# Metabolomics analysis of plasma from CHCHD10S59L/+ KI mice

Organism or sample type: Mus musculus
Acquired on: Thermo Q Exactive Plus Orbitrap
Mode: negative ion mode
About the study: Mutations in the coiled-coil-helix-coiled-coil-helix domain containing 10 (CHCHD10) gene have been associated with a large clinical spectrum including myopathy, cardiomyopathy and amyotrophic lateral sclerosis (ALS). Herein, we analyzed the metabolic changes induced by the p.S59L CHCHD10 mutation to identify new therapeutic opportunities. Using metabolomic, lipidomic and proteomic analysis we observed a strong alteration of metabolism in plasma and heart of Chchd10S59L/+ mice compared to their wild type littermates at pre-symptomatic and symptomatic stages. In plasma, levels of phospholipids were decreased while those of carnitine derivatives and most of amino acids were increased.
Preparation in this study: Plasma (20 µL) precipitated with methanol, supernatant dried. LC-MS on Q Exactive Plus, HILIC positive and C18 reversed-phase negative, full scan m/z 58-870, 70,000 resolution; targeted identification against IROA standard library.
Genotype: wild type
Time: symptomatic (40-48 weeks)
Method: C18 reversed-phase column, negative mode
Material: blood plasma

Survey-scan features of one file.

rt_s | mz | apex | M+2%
662 | 191.107 | 2.6e5 | -
662 | 303.172 | 4.3e5 | -
662 | 365.197 | 3.2e5 | -
662 | 321.133 | 2.4e5 | -
662 | 257.176 | 1.9e5 | -
662 | 178.123 | 1.7e5 | -
662 | 253.145 | 1.1e6 | -
662 | 353.198 | 2.1e5 | -
662 | 146.960 | 4.7e5 | -
663 | 323.148 | 6.8e5 | -
663 | 209.154 | 3.9e5 | -
663 | 304.213 | 4.2e5 | -
663 | 118.926 | 3.4e5 | -
663 | 239.129 | 2.3e5 | -
663 | 273.135 | 1.6e5 | -
663 | 272.187 | 4.5e5 | -
663 | 395.256 | 9.3e5 | -
663 | 392.206 | 6.5e5 | -
663 | 262.145 | 3.6e5 | -
663 | 166.924 | 1.9e5 | -
663 | 391.136 | 1.9e5 | -
663 | 481.202 | 1.7e5 | -
664 | 209.118 | 3.4e5 | -
664 | 325.166 | 2.6e5 | -
665 | 335.198 | 1.7e5 | -
665 | 353.234 | 3.2e5 | -
665 | 261.026 | 2.4e5 | -
665 | 299.187 | 2.3e5 | -
665 | 293.188 | 2.3e5 | -
666 | 399.203 | 6.7e5 | -
666 | 210.150 | 2.9e5 | -
666 | 357.204 | 2.4e5 | -
666 | 255.160 | 2.6e5 | -
666 | 367.224 | 2.6e5 | -
666 | 431.229 | 5.1e5 | -
667 | 118.926 | 3.2e5 | -
668 | 229.108 | 2.6e5 | -
668 | 343.213 | 2.4e5 | -
668 | 309.171 | 3.9e5 | -
668 | 495.218 | 6.6e5 | -
668 | 399.242 | 3.3e5 | 40
668 | 225.113 | 7.2e5 | -
668 | 363.266 | 4.9e5 | -
668 | 285.171 | 2.7e5 | -
669 | 191.107 | 3.7e5 | -
669 | 319.114 | 8.7e5 | -
669 | 173.118 | 8.5e5 | -
669 | 327.182 | 3.4e5 | -
669 | 171.102 | 2.8e5 | -
670 | 387.102 | 3.5e5 | -
670 | 381.085 | 1.8e5 | -
670 | 345.229 | 3.3e5 | -
670 | 313.098 | 2.7e5 | -
670 | 214.145 | 7.9e5 | -
670 | 328.222 | 6.0e5 | -
670 | 373.141 | 3.1e5 | -
671 | 118.926 | 3.4e5 | -
671 | 132.867 | 2.2e5 | -
671 | 640.328 | 1.9e5 | -
671 | 323.148 | 6.3e5 | -
671 | 287.187 | 3.0e5 | -
671 | 554.382 | 2.9e5 | -
671 | 370.233 | 2.5e5 | -
671 | 463.194 | 1.9e5 | -
671 | 346.297 | 1.8e5 | -
671 | 395.206 | 5.8e5 | -
671 | 522.356 | 5.1e5 | -
671 | 465.209 | 4.0e5 | -
671 | 309.208 | 7.0e5 | -
672 | 280.062 | 5.7e5 | -
672 | 270.208 | 2.6e5 | -
672 | 241.054 | 1.7e5 | -
672 | 253.145 | 3.2e5 | -
673 | 199.043 | 5.5e5 | -
673 | 258.171 | 2.6e5 | -
673 | 255.122 | 4.1e5 | -
673 | 331.192 | 2.8e5 | -
673 | 483.218 | 6.8e5 | -
673 | 387.243 | 3.9e5 | 29
673 | 342.229 | 3.2e5 | -
673 | 351.266 | 2.6e5 | -
673 | 381.229 | 1.9e5 | -
673 | 340.250 | 1.7e5 | -
674 | 223.134 | 5.9e5 | -
674 | 386.256 | 1.7e5 | -
674 | 452.278 | 1.7e5 | -
674 | 329.177 | 1.8e5 | -
675 | 393.229 | 3.1e5 | -
675 | 372.240 | 7.5e5 | -
675 | 410.222 | 3.5e5 | 27
675 | 287.151 | 2.2e5 | -
675 | 114.933 | 6.0e5 | -
675 | 399.203 | 5.8e5 | -
675 | 488.239 | 3.1e5 | -
676 | 213.149 | 7.9e5 | -
676 | 117.918 | 7.9e5 | -
676 | 353.198 | 6.0e5 | -
676 | 259.192 | 5.1e5 | -
676 | 325.203 | 3.7e5 | -
676 | 352.223 | 1.9e5 | -
